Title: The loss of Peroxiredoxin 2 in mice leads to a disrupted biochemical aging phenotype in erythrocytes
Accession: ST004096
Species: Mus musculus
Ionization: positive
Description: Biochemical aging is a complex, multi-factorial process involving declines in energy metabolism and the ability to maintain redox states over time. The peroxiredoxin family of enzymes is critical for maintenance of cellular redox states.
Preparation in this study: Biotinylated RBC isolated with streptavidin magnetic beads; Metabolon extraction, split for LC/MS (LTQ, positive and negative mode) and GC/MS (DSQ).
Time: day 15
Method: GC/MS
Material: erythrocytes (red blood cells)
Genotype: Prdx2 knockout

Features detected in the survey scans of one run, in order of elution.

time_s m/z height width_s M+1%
620 117.1 1.8e5 1 11
620 285.2 1.7e5 1 -
620 299.1 6.2e4 1 -
621 245.3 6.1e4 1 -
622 209.2 1.3e5 2 21
623 75.2 1.2e5 1 -
624 148.4 7.2e4 2 -
624 327.0 1.9e5 1 -
625 327.2 1.7e5 2 -
625 405.1 1.1e5 2 -
625 405.3 1.1e5 2 -
625 328.1 8.6e4 1 -
625 206.6 2.2e5 2 -
626 205.8 7.1e4 6 -
626 76.7 7.5e4 3 -
627 149.1 1.3e5 1 -
627 132.7 6.3e4 2 -
627 148.1 9.0e4 8 -
627 86.2 5.8e4 2 -
628 72.4 1.0e5 1 -
629 69.1 6.6e4 3 -
629 146.8 1.5e5 2 -
629 191.1 1.0e5 3 -
629 131.0 5.9e4 2 -
630 145.9 7.2e4 2 -
630 518.3 2.3e5 1 19
630 428.3 8.8e4 2 -
630 76.1 7.7e4 3 -
631 72.2 2.5e5 2 -
631 133.1 1.1e5 2 -
631 174.2 1.1e5 1 20
631 100.2 9.7e4 2 -
631 189.2 7.5e4 2 -
631 99.1 6.0e4 1 -
631 430.4 5.9e4 2 -
631 205.5 6.5e4 2 -
631 203.1 6.2e4 1 -
632 281.1 1.1e5 7 -
633 146.7 1.1e5 2 -
634 206.4 1.4e5 3 -
634 76.6 7.6e4 1 -
634 299.2 6.1e4 2 -
634 149.2 5.8e4 2 -
635 209.1 1.0e5 4 -
636 66.1 6.1e4 2 -
636 245.5 8.3e4 2 -
636 106.0 7.3e4 2 -
636 132.9 2.4e5 1 -
636 79.1 1.8e5 1 -
636 69.0 1.8e5 1 -
636 55.2 1.7e5 1 -
636 71.1 1.6e5 1 -
636 117.1 1.1e5 1 -
636 119.2 9.0e4 2 -
636 134.2 8.9e4 2 -
636 191.1 7.5e4 2 -
636 78.1 2.3e5 1 -
636 104.1 2.2e5 1 -
636 247.3 2.0e5 1 -
636 89.5 1.6e5 1 -
636 65.1 1.5e5 1 -
636 119.0 1.4e5 2 -
636 103.2 1.2e5 1 -
636 56.1 8.6e4 1 -
636 85.1 6.9e4 1 -
636 120.0 6.6e4 1 -
636 146.2 6.3e4 3 -
637 77.0 1.4e5 2 -
637 148.2 7.7e4 4 -
638 76.4 8.4e4 1 -
638 74.6 1.1e5 1 -
638 75.5 6.2e4 2 -
638 96.1 9.5e4 3 -
640 72.7 1.0e5 2 -
640 282.3 6.7e4 1 -
640 69.1 6.4e4 3 -
640 206.4 1.3e5 1 -
642 95.8 6.9e4 1 -
642 96.2 9.1e4 2 -
643 254.3 8.9e4 1 -
644 206.6 1.3e5 2 -
644 132.9 1.0e5 2 -
644 193.3 6.2e4 1 -
644 228.2 2.4e5 1 -
644 316.3 2.2e5 1 -
644 72.1 1.9e5 1 -
644 88.1 1.6e5 1 -
644 229.3 1.4e5 2 -
644 115.1 1.4e5 1 -
644 55.0 1.3e5 1 -
644 218.2 1.3e5 1 -
644 146.1 1.2e5 2 -
644 202.1 1.0e5 1 -
644 69.1 9.0e4 2 -
644 102.1 8.9e4 1 -
644 315.3 7.2e4 1 -
644 145.1 6.7e4 1 -
644 434.3 6.3e4 1 -
644 67.1 6.1e4 1 -
644 126.2 6.0e4 2 -
